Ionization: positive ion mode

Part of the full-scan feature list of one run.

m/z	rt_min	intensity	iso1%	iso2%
645.614	16.23	2.7e1	-	-
670.628	16.23	2.7e1	-	-
495.474	16.23	1.5e1	-	-
215.136	16.23	1.1e1	-	-
478.431	16.23	1.1e1	-	-
650.653	16.24	4.4e1	-	-
576.558	16.24	4.3e1	-	-
146.987	16.24	4.1e1	-	-
510.505	16.24	3.2e1	-	-
186.982	16.24	2.7e1	-	-
575.534	16.24	2.7e1	-	-
399.314	16.24	1.9e1	-	-
927.243	16.24	1.3e1	-	-
897.767	16.24	9.3e0	-	-
591.564	16.24	3.7e1	-	-
619.604	16.24	2.9e1	-	-
140.998	16.24	2.8e1	-	-
597.627	16.24	1.9e1	-	-
627.558	16.24	1.9e1	-	-
783.593	16.24	1.5e1	-	-
105.956	16.24	1.1e1	-	-
624.641	16.25	4.6e1	-	-
577.549	16.25	3.6e1	-	-
480.452	16.25	1.6e1	-	-
507.472	16.25	1.2e1	-	-
496.487	16.26	3.4e1	-	-
633.609	16.26	2.9e1	-	-
635.640	16.26	2.9e1	-	-
508.482	16.26	2.8e1	-	-
611.623	16.26	2.3e1	-	-
599.526	16.26	1.7e1	-	-
665.450	16.26	1.5e1	-	-
552.548	16.27	4.8e1	-	-
605.586	16.27	4.1e1	-	-
589.546	16.27	2.7e1	-	-
494.469	16.27	2.0e1	-	-
545.485	16.27	1.9e1	-	-
584.609	16.27	1.9e1	-	-
612.665	16.27	1.4e1	-	-
550.540	16.28	5.0e1	-	-
670.639	16.28	2.1e1	-	-
310.313	16.28	1.4e1	-	-
136.024	16.28	1.4e1	-	-
536.523	16.29	4.6e1	-	-
660.653	16.29	3.8e1	-	-
591.568	16.29	3.7e1	-	-
678.687	16.29	3.6e1	-	-
597.623	16.29	2.9e1	-	-
603.570	16.29	2.8e1	-	-
686.664	16.29	2.5e1	-	-
716.712	16.29	2.4e1	-	-
520.489	16.29	2.2e1	-	-
613.539	16.29	2.2e1	-	-
528.548	16.29	2.0e1	-	-
341.271	16.29	1.9e1	-	-
473.344	16.29	1.7e1	-	-
705.699	16.29	1.4e1	-	-
746.591	16.29	1.1e1	-	-
625.646	16.30	2.2e1	-	-
648.643	16.30	5.0e1	-	-
616.579	16.30	4.7e1	-	-
602.571	16.30	4.1e1	-	-
692.700	16.30	3.3e1	-	-
650.667	16.31	5.1e1	-	-
596.620	16.31	4.3e1	-	-
336.333	16.31	3.7e1	-	-
690.688	16.31	3.3e1	-	-
182.971	16.31	2.9e1	-	-
525.517	16.31	2.7e1	-	-
698.672	16.31	2.2e1	-	-
217.108	16.31	2.0e1	-	-
705.532	16.31	1.8e1	-	-
541.558	16.31	1.7e1	-	-
751.527	16.31	1.1e1	-	-
366.337	16.31	1.0e1	-	-
662.657	16.32	3.7e1	-	-
573.506	16.32	2.8e1	-	-
186.980	16.32	2.3e1	-	-
484.488	16.32	2.2e1	-	-
371.289	16.32	1.7e1	-	-
658.513	16.32	1.5e1	-	-
638.660	16.33	4.0e1	-	-
644.610	16.33	3.7e1	-	-
690.700	16.33	3.0e1	-	-
633.626	16.33	2.9e1	-	-
557.480	16.33	2.2e1	-	-
111.522	16.33	1.9e1	-	-
641.583	16.33	1.8e1	-	-
102.095	16.33	1.7e1	-	-
407.340	16.33	1.5e1	-	-
410.350	16.33	1.5e1	-	-
677.548	16.33	1.0e1	-	-
607.611	16.34	3.3e1	-	-
631.605	16.34	2.6e1	-	-
549.528	16.34	2.0e1	-	-
528.561	16.34	1.8e1	-	-
543.457	16.34	1.2e1	-	-
617.584	16.35	3.3e1	-	-
652.691	16.35	3.2e1	-	-
587.540	16.35	2.6e1	-	-
243.893	16.35	2.5e1	-	-
583.503	16.35	1.3e1	-	-
610.634	16.35	3.9e1	-	-
872.589	16.35	3.8e1	-	-
522.515	16.35	3.2e1	-	-
561.530	16.35	2.5e1	-	-
429.324	16.35	2.3e1	-	-
487.364	16.35	2.3e1	-	-
598.639	16.35	1.7e1	-	-
513.523	16.35	1.5e1	-	-
526.533	16.36	4.2e1	-	-
660.642	16.36	4.0e1	-	-
549.509	16.36	3.1e1	-	-
556.592	16.36	2.7e1	-	-
628.578	16.36	2.5e1	-	-
583.608	16.36	2.4e1	-	-
686.656	16.36	2.3e1	-	-
141.003	16.36	1.7e1	-	-
124.091	16.36	1.4e1	-	-
728.716	16.36	1.4e1	-	-
478.438	16.36	1.2e1	-	-
147.939	16.36	1.1e1	-	-
129.995	16.36	1.0e1	-	-
636.655	16.37	4.4e1	-	-
588.552	16.37	4.2e1	-	-
593.577	16.37	3.9e1	-	-
182.195	16.37	3.7e1	-	-
666.691	16.37	2.9e1	-	-
182.968	16.37	2.6e1	-	-
441.352	16.37	2.3e1	-	-
355.286	16.37	1.1e1	-	-
870.572	16.38	3.3e1	-	-
605.596	16.38	3.1e1	-	-
136.026	16.38	1.7e1	-	-
495.467	16.38	1.6e1	-	-
366.319	16.38	1.5e1	-	-
380.337	16.38	1.0e1	-	-
562.530	16.39	4.9e1	-	-
616.584	16.39	4.1e1	-	-
662.661	16.39	3.8e1	-	-
678.696	16.39	3.1e1	-	-
512.522	16.39	2.9e1	-	-
589.545	16.39	2.9e1	-	-
494.477	16.39	2.0e1	-	-
284.309	16.39	1.3e1	-	-
544.491	16.39	1.2e1	-	-
526.539	16.40	3.2e1	-	-
688.675	16.40	3.0e1	-	-
740.704	16.40	1.8e1	-	-
871.586	16.41	5.0e1	-	-
146.983	16.41	3.7e1	-	-
143.965	16.41	2.9e1	-	-
628.594	16.41	2.5e1	-	-
650.663	16.41	3.9e1	-	-
603.561	16.41	3.2e1	-	-
635.638	16.41	2.8e1	-	-
642.588	16.41	2.7e1	-	-
837.578	16.41	1.9e1	-	-
371.267	16.41	1.7e1	-	-
636.646	16.42	4.5e1	-	-
593.591	16.42	3.5e1	-	-
508.488	16.42	3.2e1	-	-
901.727	16.42	2.1e1	-	-
519.463	16.42	1.8e1	-	-
145.957	16.42	1.8e1	-	-
574.542	16.43	3.1e1	-	-
788.627	16.43	2.9e1	-	-
113.016	16.43	1.8e1	-	-
511.507	16.43	1.4e1	-	-
596.608	16.44	4.8e1	45	-
577.545	16.44	4.1e1	-	-
676.670	16.44	3.3e1	-	-
664.680	16.44	3.3e1	-	-
660.655	16.44	3.2e1	-	-
663.470	16.44	2.8e1	-	-
549.516	16.44	2.7e1	-	-
585.515	16.44	2.0e1	-	-
507.472	16.44	1.5e1	-	-
410.359	16.44	1.4e1	-	-
550.542	16.45	4.4e1	-	-
624.640	16.45	3.9e1	-	-
182.197	16.45	3.9e1	-	-
645.615	16.45	3.5e1	-	-
575.540	16.45	3.1e1	-	-
445.324	16.45	2.9e1	-	-
537.522	16.45	2.8e1	-	-
710.655	16.45	2.0e1	-	-
626.664	16.45	1.9e1	-	-
141.988	16.45	1.4e1	-	-
526.426	16.45	1.3e1	-	-
657.621	16.45	1.3e1	-	-
149.936	16.45	1.3e1	-	-
464.419	16.45	1.2e1	-	-
562.538	16.46	3.7e1	-	-
547.502	16.46	2.5e1	-	-
742.707	16.46	1.4e1	-	-
744.584	16.46	2.1e1	-	-
357.266	16.47	4.4e1	-	-
554.569	16.47	4.2e1	-	-
579.567	16.47	3.5e1	-	-
